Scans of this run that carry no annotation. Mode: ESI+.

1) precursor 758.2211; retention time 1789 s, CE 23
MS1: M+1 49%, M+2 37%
149.0450 / 12
167.0559 / 14
221.0845 / 16
225.0432 / 10
239.0956 / 18
281.0513 / 35
299.0615 / 100
341.0179 / 11
355.0698 / 47
359.0282 / 37
415.0368 / 45
429.0882 / 57
503.1078 / 55
758.2225 / 10

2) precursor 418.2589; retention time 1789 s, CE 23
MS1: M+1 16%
113.1493 / 40
133.9060 / 48
168.0096 / 39
168.8005 / 36
200.0782 / 42
203.1965 / 41
226.7748 / 44
228.9642 / 100
342.0048 / 42

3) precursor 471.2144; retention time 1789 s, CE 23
112.9998 / 20
116.0590 / 22
189.1121 / 18
202.0656 / 34
230.2399 / 21
267.9166 / 21
320.0499 / 21
338.3796 / 23
408.6956 / 21
471.2141 / 100

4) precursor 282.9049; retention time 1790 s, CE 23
53.5634 / 84
64.7890 / 100
72.4273 / 80
97.6136 / 84
102.0617 / 81
105.6649 / 82
118.7837 / 82
161.7484 / 81
191.2153 / 82

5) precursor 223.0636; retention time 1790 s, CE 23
84.1130 / 19
88.0999 / 16
102.9094 / 18
135.8235 / 16
156.0653 / 16
202.0780 / 100
217.9523 / 15
223.0638 / 99

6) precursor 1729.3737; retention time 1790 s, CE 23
150.7192 / 18
163.4982 / 21
167.3707 / 18
188.2073 / 22
202.0776 / 100
203.0837 / 20
208.2092 / 21
228.9669 / 30
263.0480 / 19
294.0354 / 17
630.0471 / 18
649.8325 / 18
844.3339 / 20
1614.1741 / 21

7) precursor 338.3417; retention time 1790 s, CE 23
52.9269 / 16
71.9014 / 15
88.9782 / 26
202.0775 / 100
338.3427 / 50

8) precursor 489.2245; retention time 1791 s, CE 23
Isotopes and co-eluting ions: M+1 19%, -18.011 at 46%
72.8868 / 5
87.9461 / 6
94.9733 / 5
97.0267 / 5
202.0777 / 32
230.0557 / 5
417.4249 / 5
446.1386 / 5
476.5509 / 5
489.2251 / 100

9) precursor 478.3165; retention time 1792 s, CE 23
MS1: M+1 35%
59.0024 / 17
202.0781 / 100
220.1228 / 21
228.9603 / 35
228.9731 / 22

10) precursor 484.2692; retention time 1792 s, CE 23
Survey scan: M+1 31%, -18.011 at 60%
56.9314 / 14
63.9861 / 12
90.9006 / 14
126.9748 / 16
188.1302 / 15
192.8165 / 13
202.0781 / 100
218.8611 / 13
227.7429 / 15
228.9669 / 23
278.0680 / 14
405.1579 / 14
484.2752 / 49

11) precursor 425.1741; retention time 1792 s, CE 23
202.0781 / 100
222.2713 / 18
228.9686 / 24
335.8759 / 16
425.1755 / 45

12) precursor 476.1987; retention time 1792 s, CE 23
60.9660 / 20
64.9849 / 17
86.9402 / 17
138.9821 / 16
150.9618 / 17
202.0779 / 100
244.7419 / 19
272.0567 / 17
288.1909 / 16
320.9213 / 15

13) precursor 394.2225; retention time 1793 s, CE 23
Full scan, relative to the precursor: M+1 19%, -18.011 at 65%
61.5195 / 86
62.8429 / 74
69.8592 / 73
91.3342 / 75
96.2715 / 79
122.6645 / 76
181.6849 / 79
219.8136 / 88
259.1712 / 100

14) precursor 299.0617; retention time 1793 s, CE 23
116.5470 / 75
148.2780 / 100
199.7046 / 96
200.2773 / 75
213.5408 / 76
225.1270 / 85
238.5058 / 71
279.5358 / 70

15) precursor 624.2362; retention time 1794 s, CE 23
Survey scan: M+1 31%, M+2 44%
112.0931 / 41
123.8530 / 41
141.8776 / 52
202.0657 / 100
391.2525 / 58
500.7769 / 44
536.8472 / 41
571.4662 / 45

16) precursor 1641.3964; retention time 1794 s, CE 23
206.4941 / 22
228.9559 / 51
228.9721 / 100
255.3718 / 21
290.1000 / 21
363.7091 / 22
391.8048 / 26
409.5287 / 23
530.9361 / 21
609.5406 / 20
694.5720 / 21
700.6305 / 27
725.1172 / 23
1509.7905 / 30

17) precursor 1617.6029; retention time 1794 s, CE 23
202.0657 / 100
217.7592 / 44
482.7371 / 52
566.8803 / 44
624.6678 / 56
1029.4020 / 51

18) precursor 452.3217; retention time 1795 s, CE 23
101.8945 / 47
110.1495 / 42
197.7769 / 40
202.0657 / 100
236.7727 / 40
327.2186 / 43

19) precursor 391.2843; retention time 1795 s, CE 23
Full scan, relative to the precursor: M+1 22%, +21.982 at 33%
50.9476 / 88
178.0790 / 84
221.9351 / 100
240.7459 / 93

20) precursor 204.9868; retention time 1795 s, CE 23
58.0174 / 11
88.9782 / 23
204.9868 / 100

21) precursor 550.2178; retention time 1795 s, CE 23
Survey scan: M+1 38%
228.9663 / 100
367.3321 / 67
474.7666 / 81
487.1530 / 59
535.9877 / 73

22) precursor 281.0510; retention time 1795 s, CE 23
55.0531 / 44
85.0259 / 44
178.0072 / 44
181.0503 / 39
198.1868 / 45
228.9653 / 55
281.0512 / 100

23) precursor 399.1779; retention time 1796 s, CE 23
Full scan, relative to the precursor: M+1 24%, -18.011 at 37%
76.0400 / 2
88.9782 / 3
112.0432 / 2
114.0827 / 2
191.0363 / 3
228.9628 / 4
384.6760 / 2
399.1777 / 100

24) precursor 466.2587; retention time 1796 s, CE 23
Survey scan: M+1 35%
120.9658 / 88
140.9379 / 100
160.8360 / 93
250.2483 / 79
251.1546 / 88
256.1013 / 90
284.1458 / 83
337.8503 / 82
351.2782 / 85
383.0147 / 98
383.0456 / 82

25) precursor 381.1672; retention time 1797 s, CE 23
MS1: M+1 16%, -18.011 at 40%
53.0035 / 6
78.9050 / 7
207.9806 / 5
215.8039 / 6
308.6953 / 6
322.7585 / 7
381.1671 / 100

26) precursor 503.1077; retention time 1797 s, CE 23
74.9216 / 31
84.9980 / 29
149.0446 / 52
164.1748 / 35
170.8882 / 27
185.1927 / 29
228.9597 / 67
228.9728 / 34
281.0518 / 47
299.0623 / 100
359.0297 / 33
415.0357 / 50

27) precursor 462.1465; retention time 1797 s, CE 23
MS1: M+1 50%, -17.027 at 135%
85.0431 / 51
202.0891 / 100
228.9654 / 67
237.8638 / 53
435.3343 / 54

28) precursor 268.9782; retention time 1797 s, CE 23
133.8559 / 97
169.1397 / 86
209.2585 / 93
228.9669 / 100

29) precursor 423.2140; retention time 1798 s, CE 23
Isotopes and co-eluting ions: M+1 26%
60.0608 / 6
69.0778 / 5
108.0572 / 6
112.9369 / 8
228.9659 / 16
423.2139 / 100

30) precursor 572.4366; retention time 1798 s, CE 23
63.0354 / 55
199.0218 / 42
202.0889 / 86
228.9586 / 100
228.9714 / 81
320.9767 / 46
569.5876 / 61

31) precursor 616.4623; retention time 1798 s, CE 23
129.8392 / 44
202.0890 / 100
203.2358 / 45
228.9661 / 58
455.2502 / 53
500.1143 / 59

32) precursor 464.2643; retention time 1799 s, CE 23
138.8927 / 46
202.0890 / 97
228.9681 / 100
410.0890 / 46
462.5393 / 48

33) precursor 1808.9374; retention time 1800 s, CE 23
166.2314 / 79
214.8297 / 70
228.9656 / 74
578.0930 / 100
1123.3680 / 82
1539.9049 / 79

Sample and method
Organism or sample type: Homo sapiens
Acquired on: Thermo Orbitrap Exploris 240
Time: 24 hours post infection
Material: cultured fibroblast cells
Strain: HFF-hTERT fibroblasts
Treatment: mock infection
Run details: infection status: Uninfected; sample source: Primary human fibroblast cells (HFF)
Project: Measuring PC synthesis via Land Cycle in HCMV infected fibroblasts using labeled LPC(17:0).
